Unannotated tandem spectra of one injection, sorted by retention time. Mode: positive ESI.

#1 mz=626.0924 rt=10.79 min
mz  I(rel)
117.091  0.03
174.075  0.03
175.135  0.02
203.094  0.02
232.116  0.03
380.251  0.03
389.251  0.04
409.271  0.03
438.289  0.02
447.297  0.05
467.316  0.03
477.992  0.02
478.996  0.03
505.339  0.04
540.012  0.03
541.012  0.10
559.024  0.03
563.380  0.04
621.422  0.05
622.032  0.10
623.036  1.00
624.038  0.22

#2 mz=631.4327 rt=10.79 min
mz  I(rel)
174.073  0.07
203.093  0.06
204.093  0.03
209.032  0.05
232.116  0.04
247.048  0.04
249.065  0.07
261.135  0.03
305.094  0.03
307.107  0.06
365.152  0.04
423.191  0.04
447.296  0.05
481.235  0.03
505.338  0.05
563.380  0.06
621.422  0.06
622.430  0.03
628.765  0.80
629.100  1.00
629.434  0.57
629.766  0.21

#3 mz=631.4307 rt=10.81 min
mz  I(rel)
157.122  0.03
174.073  0.07
175.072  0.03
203.095  0.04
209.033  0.05
232.115  0.06
249.062  0.06
262.134  0.03
307.102  0.04
365.147  0.03
389.254  0.03
447.295  0.04
481.236  0.03
505.337  0.04
539.276  0.04
563.383  0.06
597.315  0.03
621.418  0.06
628.766  0.85
629.100  1.00
629.434  0.61
629.769  0.27

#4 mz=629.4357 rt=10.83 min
mz  I(rel)
117.092  0.13
174.074  0.12
175.069  0.06
175.134  0.08
203.094  0.08
209.034  0.07
232.115  0.06
233.116  0.06
249.063  0.07
313.202  0.07
331.210  0.07
389.253  0.18
409.270  0.13
438.291  0.09
447.295  0.16
467.314  0.07
496.330  0.09
505.337  0.12
563.382  0.12
621.417  0.19
622.417  0.06
629.434  1.00

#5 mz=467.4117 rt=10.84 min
mz  I(rel)
180.991  1.00
199.001  0.25
237.050  0.19
465.251  0.18
467.418  0.15

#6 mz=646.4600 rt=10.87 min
mz  I(rel)
115.075  0.52
117.091  0.81
174.073  0.71
175.135  0.96
203.092  0.54
232.115  0.44
261.136  0.53
290.157  0.49
337.108  0.84
351.225  0.48
371.245  0.50
389.252  0.93
409.270  0.86
409.774  0.47
438.292  0.50
447.294  1.00
467.310  0.56
467.813  0.59
505.330  0.67
563.379  0.66
621.423  0.98
622.425  0.50

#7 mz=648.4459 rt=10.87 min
mz  I(rel)
115.075  0.05
117.091  0.06
174.075  0.08
175.133  0.05
203.093  0.07
232.115  0.07
249.060  0.04
261.135  0.06
337.106  0.33
338.111  0.05
380.248  0.05
389.254  0.11
409.270  0.05
438.289  0.06
447.295  0.11
448.304  0.05
467.313  0.05
496.330  0.06
505.339  0.11
563.381  0.11
621.418  0.11
648.446  1.00

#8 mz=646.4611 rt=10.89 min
mz  I(rel)
115.076  0.43
117.092  0.56
174.072  0.38
175.133  0.50
203.095  0.34
232.116  0.38
261.135  0.35
313.199  0.44
337.111  0.39
380.249  0.56
389.252  0.70
409.269  0.60
438.290  0.51
438.797  0.29
447.295  1.00
467.312  0.48
496.335  0.34
505.339  0.70
506.344  0.34
525.353  0.32
563.380  0.80
621.424  0.79

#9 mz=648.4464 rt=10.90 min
mz  I(rel)
115.076  0.04
117.091  0.07
174.073  0.05
175.134  0.07
203.095  0.04
232.113  0.04
261.136  0.04
313.200  0.05
337.106  0.14
371.244  0.04
380.246  0.06
389.251  0.10
409.270  0.06
438.291  0.07
447.294  0.12
467.312  0.07
496.334  0.04
505.339  0.08
506.337  0.04
563.378  0.11
621.420  0.09
648.447  1.00

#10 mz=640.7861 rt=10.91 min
mz  I(rel)
115.075  0.32
117.091  0.68
157.105  0.31
157.124  0.34
175.133  0.61
186.125  0.29
233.176  0.34
331.212  0.43
371.243  0.34
380.250  0.53
389.254  0.95
409.270  0.55
438.289  0.57
438.792  0.30
447.295  1.00
448.299  0.27
467.314  0.59
496.334  0.39
505.339  0.74
563.378  0.64
621.418  0.49
638.096  0.30

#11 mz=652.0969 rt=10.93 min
mz  I(rel)
174.073  0.17
203.094  0.10
209.033  0.07
232.117  0.08
247.050  0.07
249.063  0.10
261.137  0.06
307.105  0.09
337.106  0.38
338.110  0.09
365.146  0.08
423.193  0.09
481.233  0.06
563.381  0.08
597.318  0.05
621.421  0.10
648.118  0.10
648.448  0.91
648.780  1.00
649.115  0.69
649.451  0.23
649.786  0.08

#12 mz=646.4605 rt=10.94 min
mz  I(rel)
117.091  0.69
174.073  0.40
175.134  0.61
186.126  0.30
203.094  0.38
232.116  0.31
331.212  0.32
371.242  0.36
380.245  0.34
389.253  0.87
409.270  0.66
438.292  0.75
438.790  0.38
447.294  0.95
467.313  0.63
467.817  0.36
496.336  0.48
505.339  1.00
525.357  0.35
563.381  0.72
621.425  0.82
622.429  0.35

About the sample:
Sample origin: Homo sapiens
MS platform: maXis
Preparation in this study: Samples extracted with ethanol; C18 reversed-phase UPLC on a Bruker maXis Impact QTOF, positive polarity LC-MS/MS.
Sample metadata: clinical group: healthy late preterm infant; material: oral cavity swab; method: C18 RP-UPLC maXis Impact positive mode
Accession: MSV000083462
